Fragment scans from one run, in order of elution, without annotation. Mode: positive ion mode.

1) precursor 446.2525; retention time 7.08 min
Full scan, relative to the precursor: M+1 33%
386.036 67
298.995 100
227.953 67
175.123 67
175.005 67
142.851 33
129.109 33
123.039 33
97.030 67
70.065 100

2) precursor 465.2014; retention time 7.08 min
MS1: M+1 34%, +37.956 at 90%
446.256 50
262.114 100
245.074 100
228.048 50
204.100 50
136.065 50
126.060 75
118.092 100
76.017 25
70.028 25

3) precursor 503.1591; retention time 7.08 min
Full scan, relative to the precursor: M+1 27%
503.153 100
459.213 23
300.168 66
203.114 35
138.060 12
134.858 12
129.109 12
123.845 12
84.056 12
68.059 12

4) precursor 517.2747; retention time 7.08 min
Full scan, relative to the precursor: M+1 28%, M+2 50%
517.282 69
348.081 80
314.182 100
217.129 26
182.098 26
170.075 26
136.064 43
129.106 17
126.057 26
102.886 17

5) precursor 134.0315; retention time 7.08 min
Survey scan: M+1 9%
108.897 4
88.041 11
78.005 4
74.024 100
70.033 37
64.928 11
61.012 4
54.005 4
46.031 15
43.018 19

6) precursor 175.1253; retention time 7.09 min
130.104 4
116.076 5
84.083 4
72.082 5
71.049 5
70.067 100
60.058 11

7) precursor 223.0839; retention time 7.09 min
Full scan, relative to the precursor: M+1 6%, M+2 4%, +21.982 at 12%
134.030 18
88.024 100
56.051 4

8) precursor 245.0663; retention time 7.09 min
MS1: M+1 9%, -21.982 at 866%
184.074 8
156.013 8
142.034 25
134.029 30
112.052 10
88.025 100
80.051 4
71.069 4
70.065 21
56.049 4

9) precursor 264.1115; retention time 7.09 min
136.042 28
134.030 84
129.077 17
112.038 23
90.041 17
88.024 100
84.047 23
83.063 17
59.065 23
56.051 23

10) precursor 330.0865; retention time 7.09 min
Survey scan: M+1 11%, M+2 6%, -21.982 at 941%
330.089 100
313.057 34
312.078 34
285.067 59
256.038 21
237.045 21
201.040 70
152.038 21
84.082 28
69.071 14

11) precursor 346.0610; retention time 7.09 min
248.106 52
230.097 39
142.947 52
137.069 39
136.067 100
129.108 39
98.987 65
84.082 26
72.084 26
70.068 39

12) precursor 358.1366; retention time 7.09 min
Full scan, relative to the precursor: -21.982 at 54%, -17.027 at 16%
358.140 76
244.175 55
243.103 71
238.084 25
143.036 55
130.090 17
123.056 100
84.080 25
76.041 17
70.064 25

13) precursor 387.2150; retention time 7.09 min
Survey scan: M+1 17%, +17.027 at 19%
387.216 68
370.181 74
328.152 41
272.184 100
254.175 41
231.108 41
175.123 55
157.112 27
123.061 27
70.067 41

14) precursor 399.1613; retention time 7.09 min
298.116 19
250.103 100
145.038 10
136.067 74
102.059 24
100.077 26
97.030 65
74.061 10
70.067 14
56.051 10

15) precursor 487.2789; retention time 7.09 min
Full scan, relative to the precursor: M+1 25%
487.278 100
470.268 4
416.241 7
337.166 5
326.199 6
244.169 4
243.153 5
226.127 10
129.108 16
70.071 4

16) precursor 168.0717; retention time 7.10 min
150.055 9
122.062 9
109.081 9
95.063 100
94.069 9
70.044 5
68.053 5
67.061 9
65.042 5
45.034 5

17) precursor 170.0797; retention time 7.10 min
124.090 57
109.080 15
97.078 10
96.069 31
83.062 31
72.083 100
70.065 9
68.051 10
56.050 7
44.050 9

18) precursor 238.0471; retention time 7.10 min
126.058 100
125.072 60
124.093 100
121.001 60
114.006 60
102.985 80
74.008 40
73.032 60
72.085 80
59.050 60

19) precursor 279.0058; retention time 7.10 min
201.058 14
149.029 100
145.958 3
57.072 12

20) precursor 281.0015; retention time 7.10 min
279.099 33
193.967 45
179.948 33
151.038 22
150.029 33
149.027 100
147.960 45
141.997 22
136.075 22
57.070 33

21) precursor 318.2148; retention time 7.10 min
196.069 50
171.075 50
130.087 50
102.094 50
100.079 50
84.083 100
70.068 25
60.083 50
59.054 25
46.066 25

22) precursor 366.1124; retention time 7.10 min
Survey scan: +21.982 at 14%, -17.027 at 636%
219.057 32
177.041 13
174.032 19
137.051 13
134.030 100
116.021 32
106.881 13
84.048 25
76.039 25
70.065 13

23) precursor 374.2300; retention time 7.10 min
374.229 100
287.146 55
197.112 55
181.105 55
123.058 27
115.087 41
102.057 41
71.070 27
70.067 41
46.064 41

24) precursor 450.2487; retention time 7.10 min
331.114 100
317.203 26
270.078 17
252.067 17
227.117 17
207.092 17
177.038 26
136.069 17
97.034 17
84.079 17

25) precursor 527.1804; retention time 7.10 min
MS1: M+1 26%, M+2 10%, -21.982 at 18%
527.179 100
510.289 4
509.160 2
347.117 2
213.130 4
199.921 2
85.029 1
72.959 1
71.070 1
70.071 1

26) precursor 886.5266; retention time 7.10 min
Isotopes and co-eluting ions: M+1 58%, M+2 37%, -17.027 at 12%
642.445 60
527.183 100
235.742 20
226.954 20
197.094 20
155.916 20
123.047 20
108.923 20
89.046 20
74.001 20

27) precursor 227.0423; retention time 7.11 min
224.042 100
223.054 100
100.129 50
96.088 100
90.027 50
85.069 50
84.051 50
83.059 50
81.032 50
70.070 50

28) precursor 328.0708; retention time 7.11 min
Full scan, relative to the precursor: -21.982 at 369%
328.072 50
310.062 50
254.144 50
231.112 75
208.149 50
185.097 50
148.025 50
98.989 75
70.067 100
57.071 50

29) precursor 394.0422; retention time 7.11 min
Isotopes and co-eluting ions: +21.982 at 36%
394.043 100
349.015 67
264.993 67
261.027 67
248.073 67
244.006 67
130.054 67
76.045 33
70.070 33
68.051 33

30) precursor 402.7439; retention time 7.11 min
276.167 40
212.114 40
173.132 40
172.130 40
140.073 40
129.104 100
101.074 40
97.037 40
84.044 40
72.083 40

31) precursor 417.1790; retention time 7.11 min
302.199 100
301.208 100
185.095 100
129.058 100
116.074 67
97.035 33
86.099 67
72.079 33
70.071 33
57.072 33

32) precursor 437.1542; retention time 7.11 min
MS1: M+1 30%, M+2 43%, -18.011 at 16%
233.069 100
179.059 100
162.025 67
132.080 33
130.054 33
127.087 33
111.048 33
88.037 33
84.044 33
76.028 33

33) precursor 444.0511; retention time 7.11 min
324.057 8
264.124 8
244.168 12
152.060 100
147.120 8
129.106 8
120.067 8
97.032 8
70.067 12
43.031 4

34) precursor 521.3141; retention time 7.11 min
444.277 100
243.058 100
228.180 100
216.109 100
152.062 100
147.033 50
129.101 100
109.074 50
86.099 50
76.088 50

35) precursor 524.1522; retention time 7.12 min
444.117 8
428.053 11
299.000 8
232.090 11
223.082 100
136.065 32
134.032 25
88.024 4
86.036 4
70.064 4

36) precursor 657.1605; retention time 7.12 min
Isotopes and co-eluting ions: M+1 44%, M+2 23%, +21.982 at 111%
524.205 40
356.089 100
227.043 60
223.086 40
134.027 40
114.891 20
110.851 20
93.021 20
86.099 20
50.947 20

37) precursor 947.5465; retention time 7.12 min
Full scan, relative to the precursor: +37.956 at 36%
947.544 100
518.381 20
360.052 10
356.084 20
292.299 10
281.047 10
193.144 10
187.094 10
143.004 10
61.017 10

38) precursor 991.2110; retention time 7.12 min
988.419 50
947.552 75
816.594 50
582.596 50
442.289 50
344.227 50
343.221 50
325.199 50
205.758 25
70.065 100

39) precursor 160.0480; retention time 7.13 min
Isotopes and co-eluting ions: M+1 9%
114.042 100
100.081 46
97.020 23
87.031 23
86.009 70
85.011 23
81.063 23
80.054 35
58.996 58
58.068 23

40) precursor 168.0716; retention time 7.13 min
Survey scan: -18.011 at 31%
150.060 67
122.071 67
95.063 100
94.068 67
81.049 33
80.052 33
77.024 33
64.966 67
45.035 67
41.032 33

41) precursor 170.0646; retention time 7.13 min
124.089 27
109.080 6
97.077 4
96.071 14
83.060 12
81.046 4
72.082 100
70.067 13
44.050 5
42.034 6

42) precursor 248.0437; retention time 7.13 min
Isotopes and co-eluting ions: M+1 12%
137.074 7
124.090 9
122.064 5
97.033 9
95.064 5
83.069 5
72.082 100
70.065 7
55.019 5
44.050 5

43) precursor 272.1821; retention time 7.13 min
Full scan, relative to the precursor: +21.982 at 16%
195.120 14
175.124 42
151.057 14
116.073 14
112.087 19
98.064 14
75.029 14
72.081 14
70.065 100
60.055 14

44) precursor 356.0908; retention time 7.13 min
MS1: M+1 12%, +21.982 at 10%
281.056 30
227.046 61
209.031 27
190.024 21
181.034 71
173.096 15
130.055 70
124.007 47
84.048 78
76.041 100

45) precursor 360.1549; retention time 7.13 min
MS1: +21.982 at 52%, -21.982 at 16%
209.024 25
185.101 33
181.032 25
130.056 33
124.009 25
116.071 33
102.058 25
84.046 25
76.038 25
70.067 100

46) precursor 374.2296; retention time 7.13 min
374.232 100
287.142 17
272.149 17
197.114 17
155.082 17
140.085 17
136.067 23
133.067 17
115.089 17
70.065 32

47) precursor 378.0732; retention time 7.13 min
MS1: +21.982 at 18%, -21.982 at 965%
315.044 20
249.019 70
221.063 26
179.108 26
152.038 13
145.989 100
135.085 20
110.075 13
98.028 20
70.071 13

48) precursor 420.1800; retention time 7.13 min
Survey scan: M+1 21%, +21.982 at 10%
305.197 12
263.755 12
258.116 100
185.086 12
150.033 6
133.829 6
128.993 6
104.108 89
97.030 12
86.094 12

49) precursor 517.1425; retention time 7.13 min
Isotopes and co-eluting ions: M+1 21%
348.081 100
314.179 17
258.118 9
217.125 6
170.060 30
136.064 91

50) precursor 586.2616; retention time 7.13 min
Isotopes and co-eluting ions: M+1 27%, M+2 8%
348.081 8
180.095 100
136.067 4

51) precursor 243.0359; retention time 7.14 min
226.104 67
112.028 100
104.884 33
100.977 33
99.981 67
98.987 67
95.063 67
86.099 33
85.029 33
70.069 33

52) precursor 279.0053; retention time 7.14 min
201.054 7
149.027 100
57.071 12

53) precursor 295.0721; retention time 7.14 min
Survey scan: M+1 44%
279.111 48
192.044 24
190.022 24
156.023 24
149.024 100
145.952 24
130.051 24
116.021 24
114.002 24
56.049 24

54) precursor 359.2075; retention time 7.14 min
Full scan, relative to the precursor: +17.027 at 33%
244.175 40
244.004 13
157.117 13
147.117 26
140.088 13
130.091 13
129.104 13
123.056 26
84.082 33
70.067 100

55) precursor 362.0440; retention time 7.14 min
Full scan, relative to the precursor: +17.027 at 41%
247.107 50
204.136 50
166.068 50
150.055 50
147.086 75
136.069 50
129.104 50
126.055 75
86.097 100
84.083 50

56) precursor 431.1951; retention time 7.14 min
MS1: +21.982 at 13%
334.136 41
316.128 31
284.135 96
259.099 31
241.086 21
187.079 21
169.107 21
155.087 60
148.068 21
70.068 100

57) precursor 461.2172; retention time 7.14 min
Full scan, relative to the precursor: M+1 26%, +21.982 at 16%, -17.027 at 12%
348.081 25
304.171 100
263.091 25
245.092 25
201.056 25
199.114 25
175.135 25
152.052 25
130.106 25
70.071 25

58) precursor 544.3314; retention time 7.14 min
544.339 100
526.322 40
461.229 40
332.163 40
297.202 60
223.088 40
218.170 40
86.095 20
70.069 20
54.059 20

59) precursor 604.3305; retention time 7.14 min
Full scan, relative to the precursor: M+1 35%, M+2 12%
604.333 100
560.294 4
475.331 4
399.224 4
297.197 4
255.113 2
189.811 2
159.923 2
155.089 4
129.952 2

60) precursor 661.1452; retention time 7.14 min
604.322 47
539.085 16
428.051 16
417.044 11
415.046 43
348.084 61
247.102 21
229.091 11
136.064 21
123.058 100

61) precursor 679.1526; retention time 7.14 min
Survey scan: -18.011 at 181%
662.122 26
539.095 26
522.055 26
426.032 26
415.040 90
324.053 26
247.102 44
136.064 18
123.062 100
97.028 18

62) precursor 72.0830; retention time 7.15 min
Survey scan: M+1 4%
59.008 33
57.057 67
51.253 33
49.370 33
45.750 33
44.873 33
44.630 33
44.311 33
42.036 100
41.820 33

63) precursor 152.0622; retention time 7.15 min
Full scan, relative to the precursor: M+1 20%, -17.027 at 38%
135.041 50
134.063 50
110.036 50
108.081 50
107.077 100
92.052 25
79.051 25
77.021 25
65.039 25
46.037 25

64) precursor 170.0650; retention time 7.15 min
124.092 13
96.069 7
83.063 6
72.082 100
70.068 8
57.059 3
56.049 3
44.050 6
42.034 4

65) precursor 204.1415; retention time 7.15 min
138.061 20
124.089 20
98.065 20
96.045 20
95.067 12
85.030 34
84.083 98
72.084 100
70.067 16
43.018 20

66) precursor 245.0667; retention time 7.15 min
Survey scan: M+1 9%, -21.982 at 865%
165.095 40
156.011 40
142.037 100
114.040 40
112.058 40
102.974 40
84.083 100
80.054 40
70.068 100
68.053 40

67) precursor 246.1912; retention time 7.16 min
246.191 57
141.103 22
136.067 29
130.091 76
102.096 29
86.097 29
84.082 100
75.055 22
70.065 22
60.084 22

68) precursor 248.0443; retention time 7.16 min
137.065 4
136.064 5
84.084 3
72.083 100
70.067 3
57.058 3

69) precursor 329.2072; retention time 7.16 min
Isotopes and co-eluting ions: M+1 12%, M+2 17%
329.208 99
231.101 20
175.124 81
155.087 20
127.087 36
116.077 20
112.087 20
98.987 100
72.082 20
70.065 52

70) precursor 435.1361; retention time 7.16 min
394.034 60
308.103 80
233.073 100
179.059 100
162.025 60
130.058 40
126.056 40
112.047 40
76.020 40
70.064 40

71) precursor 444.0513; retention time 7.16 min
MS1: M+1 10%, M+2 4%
152.062 100
97.032 5

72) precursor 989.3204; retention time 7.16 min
408.248 8
378.181 8
349.193 8
343.218 13
286.185 8
272.165 8
246.107 8
152.060 100
135.033 8
97.028 8

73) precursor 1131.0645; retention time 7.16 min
699.379 24
569.321 40
568.332 100
498.303 24
497.302 40
489.256 24
488.255 52
470.246 40
272.170 58
86.100 16

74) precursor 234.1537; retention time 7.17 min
173.090 13
155.077 10
123.058 100
111.048 13
101.065 7
84.082 51
83.038 7
80.056 7
56.055 10
45.037 7

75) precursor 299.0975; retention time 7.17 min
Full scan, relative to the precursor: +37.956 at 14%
295.059 50
281.092 50
236.104 75
152.038 50
136.937 50
130.056 50
124.039 50
98.980 25
84.046 100
79.048 25

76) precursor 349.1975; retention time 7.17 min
262.164 8
227.122 4
147.088 3
142.038 3
137.070 100
136.065 67
130.055 3
98.035 6
97.031 5

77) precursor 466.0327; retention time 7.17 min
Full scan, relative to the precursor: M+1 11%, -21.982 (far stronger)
296.962 44
223.134 17
216.997 26
200.936 100
174.044 51
171.079 17
152.065 17
137.069 26
136.062 44
97.030 17

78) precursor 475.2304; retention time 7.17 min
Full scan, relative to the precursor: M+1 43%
475.227 100
374.166 23
304.181 13
287.151 13
269.132 17
259.106 13
199.113 21
102.056 8
84.043 8
70.064 13

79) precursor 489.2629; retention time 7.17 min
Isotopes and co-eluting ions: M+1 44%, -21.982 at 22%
489.262 100
475.251 19
378.099 9
360.081 24
317.205 19
264.052 52
226.091 9
184.083 29
130.109 9
84.082 9

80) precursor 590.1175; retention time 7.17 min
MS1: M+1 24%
572.125 12
489.250 4
461.102 8
444.050 82
443.079 4
152.062 100
97.031 4

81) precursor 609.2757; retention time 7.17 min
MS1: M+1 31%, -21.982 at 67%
609.273 100
590.152 19
572.125 14
480.227 10
444.050 19
308.108 14
286.092 10
204.102 10
169.072 10
152.060 19

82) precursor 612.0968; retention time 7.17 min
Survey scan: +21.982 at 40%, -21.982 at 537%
475.116 39
466.032 100
357.079 74
314.982 39
305.008 39
296.974 52
200.940 26
177.041 26
174.045 65
78.022 26

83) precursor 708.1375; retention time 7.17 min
586.069 24
568.035 16
542.091 60
524.077 100
472.024 24
428.050 85
348.081 16
327.174 16
232.090 24
136.064 24

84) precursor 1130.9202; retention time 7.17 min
569.342 33
568.326 100
498.297 20
497.281 99
488.246 50
471.246 27
470.255 60
371.169 33
272.170 89
226.125 20

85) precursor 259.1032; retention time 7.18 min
166.074 40
125.005 80
105.111 80
104.112 100
98.983 40
87.110 40
84.046 40
72.087 20
70.064 20
60.082 20

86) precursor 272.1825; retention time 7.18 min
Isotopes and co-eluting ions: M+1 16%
175.126 23
169.068 8
158.098 6
140.086 10
116.073 22
112.090 13
75.029 10
72.082 6
70.067 100
60.059 8

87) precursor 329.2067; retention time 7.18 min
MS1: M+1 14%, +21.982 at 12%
329.204 33
312.180 19
175.123 34
155.082 19
140.086 14
127.091 26
114.107 14
112.086 14
98.989 100
70.068 72

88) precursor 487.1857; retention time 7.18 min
470.243 50
416.247 75
398.222 100
326.202 50
243.105 75
237.142 50
175.124 50
129.104 50
92.043 25
70.063 25

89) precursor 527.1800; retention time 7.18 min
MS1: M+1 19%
305.013 100
246.996 50
230.126 75
220.126 50
163.061 50
145.058 50
101.079 50
85.030 50
70.062 25
56.052 25

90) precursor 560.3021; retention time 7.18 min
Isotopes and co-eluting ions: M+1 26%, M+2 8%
560.298 100
558.559 2
527.190 4
399.227 2
397.978 2
358.215 2
348.084 2
224.116 2
175.123 2
70.067 2

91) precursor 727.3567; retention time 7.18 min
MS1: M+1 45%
727.362 100
652.236 7
560.308 52
431.191 7
426.209 26
223.092 4
205.083 4
202.001 7
136.069 4
131.081 4

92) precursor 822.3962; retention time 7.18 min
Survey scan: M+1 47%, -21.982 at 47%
822.401 100
727.370 10
639.070 3
600.074 3
297.178 2
291.771 2
212.243 2
129.890 2
112.046 2
93.054 2

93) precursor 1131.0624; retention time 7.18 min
822.389 23
569.346 21
568.333 66
498.297 21
497.294 100
488.250 46
470.243 55
371.174 20
272.172 79
226.132 25

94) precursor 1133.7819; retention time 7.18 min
1131.780 42
1131.639 83
1131.487 100
1131.336 97
569.336 32
568.337 74
497.288 56
488.256 41
470.237 41
272.172 85

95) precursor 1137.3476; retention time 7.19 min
1137.347 100
1134.212 34
1134.065 8
1131.639 8
1131.506 8
699.380 8
569.336 8
568.323 13
497.284 10
272.172 15

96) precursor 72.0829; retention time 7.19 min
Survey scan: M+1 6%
72.081 50
69.089 25
64.768 25
61.376 25
58.980 25
56.052 25
54.700 25
44.447 25
42.034 100
40.934 21

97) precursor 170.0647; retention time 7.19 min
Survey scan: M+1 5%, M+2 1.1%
124.090 9
96.070 5
83.062 5
72.083 100
70.065 8
44.050 6

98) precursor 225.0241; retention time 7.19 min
136.028 40
124.090 55
96.084 42
90.019 100
88.022 22
83.063 8
72.083 81
70.068 24
56.052 8
44.051 5

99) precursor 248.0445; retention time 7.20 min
137.069 4
136.067 3
72.083 100
70.065 5

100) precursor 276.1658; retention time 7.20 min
168.108 11
157.101 16
147.119 11
131.055 11
130.088 45
129.106 39
110.991 11
102.060 21
98.987 16
84.083 100

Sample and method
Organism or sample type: Homo sapiens
Acquired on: ABI Sciex 6600 TripleTOF
This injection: strain: MCF-7; genotype: wild type; material: breast cancer cells; chromatography: Reversed phase; ACQUITY UPLC BEH Amide (100 x 2.1mm,1.7um)
Project: Untargeted metabolomic profile in control and YEATS4 knockdown MCF-7 cells
